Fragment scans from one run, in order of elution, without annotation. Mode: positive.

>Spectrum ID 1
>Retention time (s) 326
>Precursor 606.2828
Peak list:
{545.2490, 1000}  {546.2530, 362}  {606.2756, 102}  {547.2552, 80}
{379.1897, 80}  {189.0523, 67}  {545.3185, 59}  {121.0644, 54}
{295.1690, 42}  {313.1780, 41}
END

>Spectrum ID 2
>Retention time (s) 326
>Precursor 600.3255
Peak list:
{121.0653, 1000}  {297.1853, 409}  {269.1901, 260}  {315.1959, 179}
{279.1740, 170}  {199.1123, 107}  {213.1282, 106}  {122.0681, 95}
{241.1593, 93}  {298.1886, 92}  {121.1011, 86}  {255.1382, 85}
{281.1531, 75}  {357.2052, 72}  {299.1643, 65}  {270.1940, 59}
{251.1797, 58}  {209.1331, 56}  {227.1434, 53}  {241.1226, 50}
{171.1183, 47}  {237.1272, 46}
END

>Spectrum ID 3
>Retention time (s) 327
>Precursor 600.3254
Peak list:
{121.0655, 1000}  {297.1852, 474}  {269.1902, 298}  {315.1958, 203}
{279.1744, 191}  {199.1126, 124}  {213.1283, 119}  {298.1887, 107}
{357.2056, 100}  {241.1588, 100}  {281.1541, 94}  {122.0682, 92}
{121.1010, 81}  {255.1384, 78}  {299.1644, 75}  {251.1796, 73}
{270.1931, 61}  {227.1432, 58}  {241.1228, 57}  {209.1332, 52}
{171.1173, 48}  {237.1275, 44}
END

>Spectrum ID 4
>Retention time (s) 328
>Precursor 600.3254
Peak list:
{121.0656, 1000}  {297.1855, 435}  {269.1909, 279}  {279.1745, 178}
{315.1954, 177}  {199.1124, 127}  {213.1278, 111}  {241.1586, 96}
{298.1884, 96}  {122.0683, 96}  {281.1539, 88}  {255.1384, 80}
{121.1007, 78}  {357.2056, 77}  {299.1647, 69}  {270.1942, 62}
{251.1798, 58}  {209.1331, 57}  {241.1230, 55}  {227.1439, 54}
{237.1272, 52}  {253.1587, 46}
END

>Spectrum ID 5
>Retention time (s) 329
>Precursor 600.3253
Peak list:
{121.0654, 1000}  {297.1848, 459}  {269.1901, 279}  {315.1953, 181}
{279.1745, 173}  {199.1125, 119}  {213.1278, 110}  {122.0684, 97}
{241.1589, 90}  {357.2045, 88}  {121.1011, 88}  {298.1879, 85}
{281.1543, 83}  {255.1380, 82}  {251.1793, 67}  {299.1638, 66}
{209.1331, 60}  {227.1440, 58}  {270.1940, 54}  {241.1225, 49}
{171.1178, 46}  {316.1982, 44}
END

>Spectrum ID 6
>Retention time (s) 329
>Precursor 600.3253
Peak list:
{121.0652, 1000}  {297.1851, 488}  {269.1899, 313}  {315.1956, 214}
{279.1746, 203}  {199.1116, 121}  {213.1279, 120}  {298.1884, 110}
{357.2058, 104}  {241.1583, 102}  {281.1538, 95}  {122.0682, 90}
{255.1388, 88}  {121.1006, 80}  {299.1631, 77}  {270.1928, 71}
{251.1788, 62}  {227.1431, 58}  {209.1324, 57}  {280.1781, 49}
{237.1278, 48}  {241.1220, 46}
END

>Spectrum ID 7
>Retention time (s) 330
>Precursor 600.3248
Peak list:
{121.0653, 1000}  {297.1848, 502}  {269.1905, 327}  {279.1748, 219}
{315.1945, 218}  {199.1114, 130}  {213.1282, 115}  {298.1878, 115}
{122.0682, 101}  {281.1530, 100}  {241.1598, 95}  {357.2043, 94}
{121.1006, 85}  {299.1649, 78}  {255.1385, 74}  {251.1790, 71}
{209.1341, 70}  {241.1223, 62}  {227.1430, 55}  {270.1921, 54}
{171.1165, 53}  {316.1988, 48}
END

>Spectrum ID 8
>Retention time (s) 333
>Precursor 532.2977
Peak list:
{295.1699, 1000}  {296.1717, 234}  {313.1791, 221}  {355.1898, 215}
{267.1743, 186}  {277.1586, 164}  {337.1789, 136}  {253.1234, 61}
{237.1277, 56}  {356.1924, 55}  {395.2214, 55}  {314.1828, 51}
{83.0490, 45}  {225.1297, 44}  {278.1613, 43}  {249.1638, 42}
{268.1782, 42}  {327.1950, 41}
END

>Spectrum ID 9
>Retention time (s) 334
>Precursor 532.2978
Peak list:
{295.1698, 1000}  {296.1723, 238}  {313.1797, 219}  {355.1893, 205}
{267.1744, 198}  {277.1589, 186}  {337.1795, 160}  {395.2215, 57}
{356.1942, 53}  {314.1829, 52}  {237.1272, 47}  {278.1630, 45}
{268.1767, 43}  {249.1638, 43}
END

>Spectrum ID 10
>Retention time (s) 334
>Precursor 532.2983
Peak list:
{295.1696, 1000}  {296.1726, 238}  {313.1792, 221}  {355.1898, 214}
{267.1749, 208}  {277.1589, 185}  {337.1792, 151}  {395.2202, 52}
{356.1920, 51}  {253.1235, 48}  {249.1635, 47}  {237.1270, 45}
{225.1280, 44}  {268.1783, 42}  {314.1807, 40}
END

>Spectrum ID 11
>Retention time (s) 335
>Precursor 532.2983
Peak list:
{295.1696, 1000}  {296.1727, 261}  {313.1795, 225}  {355.1895, 213}
{277.1590, 193}  {267.1737, 178}  {337.1792, 161}  {314.1832, 57}
{395.2202, 55}  {253.1232, 52}  {356.1931, 50}  {249.1638, 45}
{225.1277, 41}  {327.1955, 40}
END

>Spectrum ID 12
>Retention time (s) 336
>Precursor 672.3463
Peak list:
{121.0655, 1000}  {595.2866, 717}  {313.1796, 606}  {295.1696, 498}
{285.1852, 321}  {267.1737, 316}  {314.1823, 181}  {596.2958, 175}
{373.2033, 139}  {331.1891, 125}  {229.1582, 121}  {225.1293, 118}
{296.1711, 116}  {257.1893, 110}  {355.1898, 109}  {239.1426, 105}
{161.0961, 104}  {122.0690, 100}  {268.1765, 92}  {369.2031, 91}
{581.2744, 85}  {387.2177, 81}
END

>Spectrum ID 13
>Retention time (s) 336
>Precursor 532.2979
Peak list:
{295.1697, 1000}  {296.1729, 228}  {313.1797, 211}  {355.1892, 197}
{267.1745, 179}  {277.1583, 177}  {337.1789, 124}  {237.1283, 53}
{249.1638, 49}  {225.1270, 43}  {356.1934, 42}  {83.0487, 42}
{314.1817, 41}  {239.1061, 40}  {268.1787, 40}
END

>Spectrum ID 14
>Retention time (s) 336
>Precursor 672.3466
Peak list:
{121.0650, 1000}  {313.1801, 696}  {595.2886, 672}  {295.1682, 430}
{267.1746, 409}  {285.1851, 206}  {596.2951, 198}  {296.1786, 138}
{161.0983, 128}  {277.1575, 121}  {373.1971, 116}  {314.1836, 105}
{331.1908, 99}  {249.1638, 93}  {122.0686, 89}  {355.1864, 86}
{135.0778, 82}  {581.2686, 81}  {268.1788, 80}  {225.1646, 78}
{225.1257, 76}  {387.2165, 75}
END

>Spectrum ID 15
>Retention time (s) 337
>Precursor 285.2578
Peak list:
{138.0911, 1000}  {156.1017, 471}  {157.1058, 60}  {71.0873, 42}
END

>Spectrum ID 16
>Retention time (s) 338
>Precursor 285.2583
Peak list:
{138.0913, 1000}  {156.1017, 679}  {139.0920, 82}  {157.1065, 63}
{268.2292, 41}  {71.0843, 40}
END

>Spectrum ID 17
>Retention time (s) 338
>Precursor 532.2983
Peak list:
{295.1694, 1000}  {296.1732, 244}  {355.1891, 167}  {313.1800, 159}
{267.1739, 129}  {277.1602, 115}  {337.1788, 92}  {356.1926, 51}
{237.1264, 42}
END

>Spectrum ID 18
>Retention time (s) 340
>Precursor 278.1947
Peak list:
{149.0225, 1000}  {233.1324, 891}  {117.0718, 399}  {91.0537, 360}
{105.0691, 277}  {191.0859, 198}  {234.1346, 168}  {155.0865, 117}
{233.1643, 109}  {205.1159, 73}  {205.0930, 68}  {129.0729, 63}
{205.1045, 61}  {218.1096, 58}  {84.0764, 54}  {203.0846, 52}
{178.0827, 48}  {165.0668, 41}
END

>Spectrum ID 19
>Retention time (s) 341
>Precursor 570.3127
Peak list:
{297.1843, 1000}  {269.1893, 528}  {315.1952, 476}  {279.1738, 369}
{241.1593, 287}  {213.1274, 264}  {199.1127, 251}  {298.1869, 237}
{91.0539, 185}  {357.2068, 176}  {299.1626, 171}  {281.1516, 135}
{255.1374, 132}  {227.1074, 116}  {121.1007, 114}  {251.1790, 105}
{209.1333, 100}  {270.1951, 97}  {201.1274, 96}  {227.1420, 90}
{316.1989, 88}  {287.2002, 87}
END

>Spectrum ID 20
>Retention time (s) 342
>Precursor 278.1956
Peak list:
{233.1321, 1000}  {149.0241, 824}  {105.0701, 231}  {117.0704, 227}
{234.1337, 156}  {191.0861, 133}  {155.0868, 118}  {91.0547, 114}
{205.0973, 90}  {218.1129, 80}  {192.0909, 65}  {206.1097, 56}
{129.0666, 48}  {178.0790, 47}  {219.1152, 46}
END

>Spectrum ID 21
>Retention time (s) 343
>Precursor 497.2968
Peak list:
{295.1690, 1000}  {313.1796, 641}  {296.1689, 173}  {267.1744, 151}
{314.1866, 135}  {149.0955, 118}  {251.1438, 107}  {355.1871, 106}
{107.0498, 82}  {193.0896, 63}  {249.1618, 59}  {225.1266, 57}
{277.1594, 57}  {331.1857, 54}  {209.1013, 49}  {253.1271, 44}
{197.0966, 43}  {285.1870, 41}  {195.1153, 41}
END

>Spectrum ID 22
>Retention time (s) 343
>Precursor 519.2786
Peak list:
{353.1723, 1000}  {354.1744, 246}  {335.1647, 100}  {295.1719, 97}
END

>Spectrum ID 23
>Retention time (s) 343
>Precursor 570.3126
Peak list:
{297.1851, 1000}  {269.1917, 635}  {315.1946, 614}  {279.1742, 408}
{298.1884, 276}  {91.0540, 271}  {199.1109, 266}  {357.2047, 232}
{299.1635, 223}  {241.1585, 212}  {213.1292, 185}  {270.1950, 182}
{241.1220, 175}  {255.1384, 165}  {316.1954, 156}  {281.1548, 154}
{209.1327, 139}  {280.1749, 128}  {251.1816, 124}  {287.2002, 121}
{237.1290, 111}  {227.1454, 108}
END

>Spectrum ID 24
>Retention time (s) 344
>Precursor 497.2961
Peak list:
{295.1696, 1000}  {313.1793, 729}  {296.1725, 219}  {314.1835, 186}
{267.1746, 155}  {149.0959, 111}  {277.1585, 106}  {355.1904, 102}
{251.1416, 89}  {225.1296, 74}  {107.0492, 67}  {285.1838, 61}
{249.1639, 58}  {331.1890, 58}  {211.1128, 56}  {207.1172, 47}
{197.0963, 43}  {269.1570, 41}
END

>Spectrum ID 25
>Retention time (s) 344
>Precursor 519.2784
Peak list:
{353.1716, 1000}  {354.1735, 250}  {335.1623, 105}  {295.1671, 91}
END

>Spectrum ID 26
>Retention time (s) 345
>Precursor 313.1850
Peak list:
{295.1690, 1000}  {123.0816, 530}  {267.1752, 439}  {225.1268, 409}
{211.1142, 362}  {207.1163, 354}  {253.1239, 345}  {171.0799, 280}
{296.1732, 267}  {197.1353, 263}  {249.1649, 227}  {121.0669, 217}
{145.1016, 217}  {217.1252, 217}  {161.0948, 216}  {199.1138, 210}
{147.0807, 198}  {277.1590, 188}  {147.1184, 186}  {163.1110, 178}
{81.0690, 164}  {155.0868, 162}
END

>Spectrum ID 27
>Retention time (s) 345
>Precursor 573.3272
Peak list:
{515.2361, 1000}  {298.1880, 793}  {297.1872, 423}  {516.2462, 305}
{316.1999, 291}  {269.1909, 267}  {295.1726, 255}  {573.3254, 237}
{214.1311, 188}  {199.1125, 183}  {317.2049, 177}  {92.0559, 173}
{213.1657, 156}  {177.0938, 151}  {91.0542, 148}  {280.1729, 147}
{145.1028, 143}  {241.1588, 138}  {270.1961, 134}  {228.1154, 131}
{256.1424, 129}  {282.1527, 129}
END

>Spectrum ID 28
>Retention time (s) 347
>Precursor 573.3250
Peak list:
{515.2422, 1000}  {298.1888, 484}  {297.1918, 371}  {295.1718, 350}
{316.2028, 277}  {280.1751, 243}  {122.1067, 233}  {133.0885, 217}
{212.1511, 210}  {277.1547, 197}  {213.1278, 140}  {313.1830, 132}
{293.1492, 131}  {269.1961, 126}  {255.1597, 121}  {377.2105, 119}
{270.1989, 118}  {282.1607, 109}  {299.1635, 107}  {186.0975, 106}
{358.2054, 105}  {269.0942, 101}
END

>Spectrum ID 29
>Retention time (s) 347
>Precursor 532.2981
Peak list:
{295.1700, 1000}  {296.1725, 244}  {313.1796, 214}  {267.1744, 201}
{355.1895, 200}  {277.1588, 191}  {337.1792, 151}  {237.1280, 58}
{225.1283, 51}  {249.1638, 51}  {253.1225, 50}  {314.1818, 45}
{338.1833, 44}  {356.1959, 42}  {278.1635, 42}  {83.0486, 42}
{395.2206, 40}
END

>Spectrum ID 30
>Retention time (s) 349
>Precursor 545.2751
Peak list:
{379.1684, 1000}  {295.1691, 281}  {380.1709, 272}  {378.1692, 177}
{361.1542, 129}  {313.1809, 116}  {296.1742, 102}  {355.1862, 72}
{267.1783, 65}  {291.1677, 58}  {299.1478, 52}  {277.1628, 50}
{379.2214, 42}  {381.1730, 41}
END

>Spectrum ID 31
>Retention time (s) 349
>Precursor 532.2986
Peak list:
{295.1699, 1000}  {296.1733, 227}  {313.1799, 204}  {355.1901, 196}
{277.1584, 189}  {267.1740, 174}  {337.1791, 154}  {237.1275, 63}
{356.1927, 51}  {314.1833, 47}  {225.1275, 46}  {249.1639, 41}
{327.1952, 41}
END

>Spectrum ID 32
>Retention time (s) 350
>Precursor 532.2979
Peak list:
{295.1698, 1000}  {296.1731, 244}  {313.1802, 214}  {355.1905, 188}
{277.1591, 180}  {267.1748, 170}  {337.1798, 148}  {237.1281, 66}
{314.1832, 49}  {327.1960, 45}  {253.1220, 45}  {249.1642, 45}
{356.1949, 43}  {395.2218, 42}  {225.1285, 40}
END

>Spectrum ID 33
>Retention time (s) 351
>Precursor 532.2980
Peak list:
{295.1700, 1000}  {296.1728, 247}  {313.1793, 229}  {355.1906, 197}
{277.1586, 185}  {267.1743, 165}  {337.1790, 160}  {237.1278, 62}
{249.1633, 47}  {314.1825, 47}  {356.1924, 46}  {83.0490, 43}
{278.1628, 42}  {225.1281, 42}  {253.1228, 41}
END

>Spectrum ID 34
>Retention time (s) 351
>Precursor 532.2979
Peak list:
{295.1698, 1000}  {296.1727, 230}  {355.1896, 206}  {277.1596, 198}
{313.1799, 189}  {267.1747, 171}  {337.1794, 156}  {237.1279, 63}
{356.1919, 51}  {314.1828, 45}  {225.1286, 42}  {253.1227, 41}
END

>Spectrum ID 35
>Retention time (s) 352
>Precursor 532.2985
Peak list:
{295.1698, 1000}  {296.1723, 235}  {313.1798, 213}  {277.1588, 198}
{355.1896, 190}  {267.1740, 160}  {337.1792, 154}  {237.1273, 68}
{225.1281, 56}  {356.1939, 55}  {253.1221, 45}  {249.1640, 44}
{314.1835, 40}  {327.1947, 40}
END

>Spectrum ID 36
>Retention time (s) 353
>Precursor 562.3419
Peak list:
{279.1742, 1000}  {379.2267, 502}  {280.1777, 231}  {380.2275, 140}
{251.1802, 114}  {261.1653, 46}
END

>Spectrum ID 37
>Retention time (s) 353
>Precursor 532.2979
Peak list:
{295.1696, 1000}  {296.1721, 226}  {313.1790, 197}  {355.1900, 196}
{277.1589, 185}  {267.1745, 174}  {337.1797, 151}  {237.1277, 68}
{249.1644, 49}  {225.1279, 48}  {356.1925, 45}  {253.1225, 44}
{83.0484, 43}  {268.1785, 40}
END

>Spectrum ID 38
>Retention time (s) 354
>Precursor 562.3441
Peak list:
{279.1746, 1000}  {379.2258, 409}  {280.1769, 247}  {380.2304, 120}
{251.1794, 107}
END

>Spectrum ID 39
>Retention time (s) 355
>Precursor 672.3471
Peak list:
{121.0648, 1000}  {313.1793, 511}  {295.1695, 470}  {595.2858, 407}
{267.1749, 331}  {285.1849, 188}  {161.0968, 181}  {314.1852, 139}
{596.2966, 132}  {331.1915, 126}  {277.1588, 126}  {122.0666, 124}
{581.2787, 122}  {201.1282, 115}  {239.1447, 96}  {296.1700, 95}
{373.2014, 93}  {229.1584, 92}  {249.1609, 87}  {229.1218, 82}
{355.1893, 80}  {582.2767, 78}
END

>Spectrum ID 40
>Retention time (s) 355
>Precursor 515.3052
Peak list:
{295.1695, 1000}  {296.1714, 242}  {125.0975, 175}  {267.1735, 118}
{313.1818, 99}  {355.1884, 74}  {353.1705, 72}  {277.1578, 65}
END

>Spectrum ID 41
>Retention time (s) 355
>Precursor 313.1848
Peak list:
{295.1685, 1000}  {267.1743, 581}  {123.0806, 480}  {225.1271, 427}
{253.1211, 333}  {211.1119, 283}  {217.1221, 275}  {199.1126, 251}
{171.0818, 248}  {207.1162, 246}  {181.1015, 215}  {285.1848, 209}
{249.1637, 208}  {183.1151, 200}  {163.1121, 197}  {277.1579, 195}
{161.0990, 173}  {197.1349, 168}  {159.0806, 162}  {209.1326, 159}
{107.0851, 157}  {173.0953, 146}
END

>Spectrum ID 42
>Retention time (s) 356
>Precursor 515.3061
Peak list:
{295.1699, 1000}  {296.1722, 268}  {125.0959, 170}  {313.1778, 108}
{267.1729, 83}  {277.1566, 69}  {355.1884, 60}
END

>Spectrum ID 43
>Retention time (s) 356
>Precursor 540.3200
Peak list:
{357.1863, 1000}  {295.1692, 730}  {313.1805, 282}  {267.1748, 276}
{358.1890, 271}  {523.2839, 261}  {356.1886, 233}  {296.1724, 221}
{538.2524, 170}  {339.1767, 118}  {239.1782, 113}  {277.1644, 100}
{253.1194, 95}  {225.1287, 94}  {359.1824, 89}  {438.1970, 84}
{268.1805, 74}  {207.1172, 70}  {329.1910, 66}  {524.2942, 59}
{522.2833, 59}  {251.1391, 53}
END

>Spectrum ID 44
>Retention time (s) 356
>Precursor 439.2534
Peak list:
{279.1743, 1000}  {280.1786, 271}  {379.2260, 177}  {380.2310, 58}
{421.3548, 56}  {295.1692, 50}  {251.1796, 47}
END

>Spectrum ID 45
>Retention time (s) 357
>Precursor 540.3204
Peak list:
{357.1855, 1000}  {295.1677, 727}  {313.1784, 303}  {267.1754, 232}
{538.2452, 214}  {356.1904, 202}  {523.2860, 191}  {296.1733, 157}
{358.1867, 154}  {277.1598, 134}  {253.1194, 100}  {197.1328, 86}
{339.1783, 81}  {268.1805, 77}  {207.1175, 74}  {438.1900, 72}
{329.1919, 69}  {524.2887, 66}  {225.1282, 65}  {239.1817, 65}
{359.1858, 64}  {149.0966, 63}
END

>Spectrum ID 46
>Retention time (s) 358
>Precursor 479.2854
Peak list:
{295.1690, 1000}  {313.1805, 813}  {149.0962, 564}  {107.0488, 421}
{267.1735, 251}  {296.1721, 177}  {253.1220, 155}  {277.1575, 147}
{314.1826, 147}  {255.1389, 134}  {461.2671, 129}  {283.1685, 118}
{479.2791, 107}  {251.1414, 91}  {355.1917, 85}  {225.1283, 76}
{211.1180, 72}  {165.0889, 71}  {237.1274, 65}  {245.1171, 60}
{285.1841, 59}  {297.1786, 56}
END

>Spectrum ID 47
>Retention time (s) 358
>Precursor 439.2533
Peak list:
{279.1743, 1000}  {280.1766, 263}  {379.2227, 162}  {421.3516, 50}
{295.1707, 50}  {125.0971, 48}  {237.1295, 46}  {223.1137, 44}
END

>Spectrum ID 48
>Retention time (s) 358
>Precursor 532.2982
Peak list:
{295.1700, 1000}  {296.1729, 226}  {313.1800, 206}  {277.1592, 191}
{355.1899, 183}  {267.1747, 172}  {337.1798, 144}  {237.1278, 56}
{356.1932, 47}  {314.1830, 43}  {249.1641, 42}  {253.1232, 40}
END

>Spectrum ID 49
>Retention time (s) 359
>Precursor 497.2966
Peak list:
{295.1699, 1000}  {313.1798, 626}  {296.1732, 191}  {267.1743, 162}
{314.1821, 133}  {355.1896, 112}  {107.0493, 77}  {277.1593, 75}
{331.1907, 74}  {149.0964, 72}  {225.1269, 71}  {251.1435, 70}
{249.1635, 63}  {285.1842, 54}  {207.1182, 46}  {253.1225, 45}
{193.0875, 44}  {211.1142, 44}
END

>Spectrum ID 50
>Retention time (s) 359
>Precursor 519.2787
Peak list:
{353.1710, 1000}  {354.1746, 189}  {295.1703, 154}  {335.1611, 82}
{296.1723, 51}
END

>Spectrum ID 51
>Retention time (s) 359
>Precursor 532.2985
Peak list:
{295.1700, 1000}  {296.1724, 228}  {313.1800, 203}  {277.1588, 195}
{355.1902, 193}  {267.1746, 168}  {337.1799, 145}  {237.1280, 60}
{253.1222, 50}  {225.1279, 47}  {249.1644, 45}  {314.1826, 44}
{356.1933, 43}  {327.1949, 42}
END

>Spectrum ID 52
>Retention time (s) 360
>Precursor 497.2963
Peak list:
{295.1692, 1000}  {313.1797, 441}  {296.1721, 206}  {267.1746, 125}
{355.1906, 116}  {314.1833, 99}  {277.1599, 69}  {149.0968, 58}
{249.1628, 46}  {331.1885, 41}  {107.0493, 41}  {251.1447, 41}
END

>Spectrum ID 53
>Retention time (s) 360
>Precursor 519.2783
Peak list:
{353.1718, 1000}  {295.1710, 231}  {354.1744, 209}  {296.1742, 83}
{335.1576, 82}  {355.1805, 48}
END

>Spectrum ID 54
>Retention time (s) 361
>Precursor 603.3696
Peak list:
{88.0753, 1000}  {295.1667, 415}  {296.1739, 147}  {313.1771, 124}
{603.3694, 60}  {267.1740, 56}  {355.1828, 52}  {125.0955, 49}
{379.2304, 49}  {277.1605, 47}  {519.2693, 44}  {89.0771, 41}
END

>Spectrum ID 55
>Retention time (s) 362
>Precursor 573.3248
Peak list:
{295.1675, 1000}  {296.1768, 506}  {277.1577, 236}  {297.1889, 173}
{395.1867, 143}  {278.1585, 123}  {325.1638, 117}  {189.0928, 106}
{297.1506, 101}  {163.1141, 98}  {279.1766, 90}  {80.9447, 89}
{338.1904, 89}  {490.2872, 88}  {298.1923, 85}  {296.2239, 83}
{439.2542, 83}  {95.9768, 80}  {147.1170, 80}  {190.1026, 80}
{122.1103, 76}  {92.9493, 75}
END

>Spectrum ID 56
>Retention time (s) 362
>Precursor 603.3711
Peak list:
{88.0749, 1000}  {295.1680, 863}  {296.1745, 156}  {125.0972, 132}
{313.1809, 80}  {355.1921, 76}  {267.1742, 75}  {277.1558, 62}
{279.1740, 62}  {88.0954, 60}  {293.1507, 50}  {294.1606, 46}
{295.2168, 44}
END

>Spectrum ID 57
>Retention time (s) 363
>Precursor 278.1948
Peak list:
{233.1312, 1000}  {149.0234, 705}  {117.0692, 257}  {191.0854, 229}
{91.0538, 172}  {234.1364, 161}  {105.0688, 120}  {179.0835, 107}
{155.0851, 104}  {84.0799, 103}  {178.0789, 91}  {92.0568, 55}
{218.1142, 50}  {205.0977, 41}
END

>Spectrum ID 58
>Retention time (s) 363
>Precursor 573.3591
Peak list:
{295.1708, 1000}  {296.1728, 738}  {573.3521, 499}  {267.1765, 212}
{355.1910, 180}  {313.1876, 140}  {297.1824, 137}  {325.1747, 131}
{253.1160, 104}  {335.1667, 98}  {356.2072, 94}  {145.0999, 93}
{159.0791, 85}  {314.1846, 81}  {570.3880, 76}  {278.1711, 73}
{277.1709, 70}  {161.1436, 69}  {379.2348, 68}  {135.9750, 67}
{221.1328, 65}  {136.1188, 64}
END

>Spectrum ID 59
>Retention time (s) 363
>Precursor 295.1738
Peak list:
{267.1735, 1000}  {277.1590, 899}  {188.1187, 510}  {211.1133, 438}
{183.1152, 353}  {239.1790, 295}  {197.0956, 285}  {225.1227, 276}
{239.1073, 252}  {249.1628, 250}  {235.1082, 206}  {253.1574, 201}
{167.0669, 196}  {240.1022, 188}  {238.1345, 177}  {199.1145, 172}
{209.0923, 163}  {185.1269, 151}  {250.1703, 151}  {253.1327, 151}
{268.1831, 151}  {226.1309, 150}
END

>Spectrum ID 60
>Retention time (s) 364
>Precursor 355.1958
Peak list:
{295.1695, 1000}  {267.1762, 322}  {277.1633, 133}  {296.1772, 124}
{239.1798, 110}  {200.1245, 106}  {225.1284, 104}  {197.1353, 72}
{211.1065, 71}  {182.1210, 65}  {313.1738, 56}  {278.1657, 52}
{109.1005, 50}  {183.1021, 48}  {181.0970, 47}  {207.1207, 45}
{171.0809, 45}  {239.1066, 41}
END

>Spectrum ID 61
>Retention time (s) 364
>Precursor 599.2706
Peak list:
{311.1640, 1000}  {283.1685, 567}  {293.1526, 544}  {265.1573, 536}
{105.0330, 284}  {295.1686, 239}  {312.1657, 226}  {88.0740, 163}
{284.1729, 144}  {121.0631, 118}  {135.0804, 95}  {225.1255, 86}
{223.1108, 84}  {255.1755, 83}  {275.1432, 77}  {209.0997, 74}
{199.1108, 64}  {223.1461, 63}  {159.0793, 59}  {269.1505, 59}
{266.1628, 57}  {294.1573, 57}
END

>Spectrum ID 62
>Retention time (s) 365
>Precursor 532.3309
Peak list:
{295.1698, 1000}  {296.1732, 212}  {355.1895, 166}  {125.0966, 82}
{267.1750, 71}  {313.1801, 64}  {277.1594, 57}
END

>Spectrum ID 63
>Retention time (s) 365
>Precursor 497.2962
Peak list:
{295.1697, 1000}  {296.1723, 232}  {355.1900, 107}  {267.1750, 78}
{313.1805, 54}
END

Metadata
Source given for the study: eudicotyledons
MS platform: Maxis II q-TOF
Preparation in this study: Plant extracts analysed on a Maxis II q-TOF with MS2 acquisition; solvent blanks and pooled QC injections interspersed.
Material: stem
Title: Various plant parts
